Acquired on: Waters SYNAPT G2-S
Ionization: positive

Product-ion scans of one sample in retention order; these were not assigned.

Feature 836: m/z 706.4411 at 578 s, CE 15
mass/charge I
89.060 25.8
133.085 16.5
491.294 13.8
651.391 14.9
665.406 14.3
681.391 10.7
681.412 14.4
683.427 10.9
689.347 17.3
691.184 13.3
691.422 12.6
695.225 10.5
697.772 10.6
706.441 100.0

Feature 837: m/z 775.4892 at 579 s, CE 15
mass/charge I
89.060 9.3
133.086 4.1
257.135 4.1
447.255 4.1
549.326 4.5
665.999 4.8
703.441 4.5
707.432 4.9
739.122 4.9
742.070 5.8
745.258 4.0
750.463 7.8
750.475 4.3
754.061 5.1
761.474 4.2
762.477 4.0
763.458 7.9
766.126 4.6
766.473 5.1
775.482 100.0

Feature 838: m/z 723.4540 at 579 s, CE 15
mass/charge I
89.060 11.6
133.085 9.5
359.200 7.6
373.212 21.9
374.215 8.1
461.269 6.7
622.385 6.8
695.225 6.8
697.582 7.4
703.426 7.1
705.443 5.6
712.437 16.7
712.542 5.5
712.588 8.0
712.645 13.9
712.774 10.8
721.656 8.2
721.849 12.2
723.449 100.0

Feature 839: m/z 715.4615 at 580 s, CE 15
mass/charge I
87.045 5.7
89.059 19.6
199.094 5.8
345.189 6.2
608.375 6.9
683.004 6.9
683.433 9.3
685.771 8.3
691.128 5.2
692.762 5.0
694.936 6.3
702.438 5.4
703.430 5.1
707.428 7.9
715.455 47.6
715.469 100.0

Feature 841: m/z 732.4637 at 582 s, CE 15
mass/charge I
89.060 37.9
103.075 20.7
133.087 26.8
257.137 22.2
373.218 14.5
403.243 17.6
563.341 20.5
606.378 14.4
675.762 16.6
701.047 17.8
703.431 16.7
716.800 15.4
724.274 21.4
724.596 17.3
730.951 27.2
732.463 100.0

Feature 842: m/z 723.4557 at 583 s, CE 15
mass/charge I
89.060 24.4
101.062 9.0
133.085 10.2
315.176 9.0
431.259 10.9
505.297 8.8
646.561 9.1
655.402 8.9
679.430 11.5
685.252 11.7
691.624 9.0
691.834 12.6
695.102 9.1
709.433 13.9
709.455 9.0
709.830 10.9
714.429 12.2
714.784 11.5
721.443 9.3
721.642 9.0
723.450 80.3
723.466 100.0

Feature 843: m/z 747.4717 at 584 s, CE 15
mass/charge I
89.059 15.8
133.086 6.4
199.094 7.3
570.333 6.1
611.672 6.5
621.385 5.8
679.421 7.8
706.453 7.3
715.458 7.8
715.642 6.1
724.457 7.7
724.777 6.8
730.959 7.0
731.466 10.6
732.864 8.4
733.460 14.4
736.053 6.9
739.264 5.8
739.439 5.8
745.965 6.5
747.466 100.0

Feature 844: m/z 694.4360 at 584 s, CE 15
mass/charge I
89.060 12.8
133.086 10.4
177.112 15.4
311.296 28.1
315.174 6.8
519.315 7.3
569.544 7.3
585.852 7.3
607.371 9.6
639.107 9.2
653.743 13.3
676.276 8.9
677.018 7.0
679.408 6.8
680.420 7.9
683.212 7.4
685.086 7.9
685.242 8.4
685.419 13.5
685.439 7.4
692.759 10.7
694.440 100.0

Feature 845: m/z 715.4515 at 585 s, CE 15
mass/charge I
89.060 15.0
133.086 12.8
159.139 9.5
666.432 9.6
685.424 18.3
686.425 9.1
692.471 10.7
692.914 10.9
693.423 13.5
693.566 13.7
695.109 9.2
697.923 13.3
698.440 8.9
700.588 12.5
700.757 8.6
701.818 8.6
703.427 18.6
703.632 10.9
704.772 11.3
707.262 11.1
710.734 10.4
715.458 100.0

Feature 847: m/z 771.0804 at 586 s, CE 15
mass/charge I
89.060 10.0
133.086 6.9
688.877 3.7
702.263 5.2
724.453 6.9
731.208 3.8
731.458 6.9
734.620 3.3
739.438 3.7
742.063 3.7
744.660 4.3
745.466 4.0
747.421 4.1
747.763 3.5
748.416 3.4
750.950 3.5
756.660 4.0
759.468 5.3
768.461 5.7
769.469 9.6
769.500 3.6
771.077 100.0

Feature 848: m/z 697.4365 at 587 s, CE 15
mass/charge I
87.045 4.6
89.059 12.6
199.096 4.5
403.230 5.7
465.968 3.8
533.326 4.0
583.065 5.0
600.363 4.9
601.359 4.1
636.725 5.2
644.072 5.1
646.240 4.3
650.897 5.3
653.258 4.0
665.410 5.5
670.582 8.0
678.706 6.0
678.974 9.5
685.264 6.4
685.617 7.0
687.764 4.6
697.432 100.0

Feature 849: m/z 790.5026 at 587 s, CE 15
mass/charge I
89.060 15.6
133.087 11.1
447.464 8.6
719.270 7.4
719.938 7.8
741.477 9.7
745.472 8.9
750.720 7.6
759.265 7.0
762.068 9.8
777.090 8.3
778.456 7.7
788.694 8.2
790.500 100.0
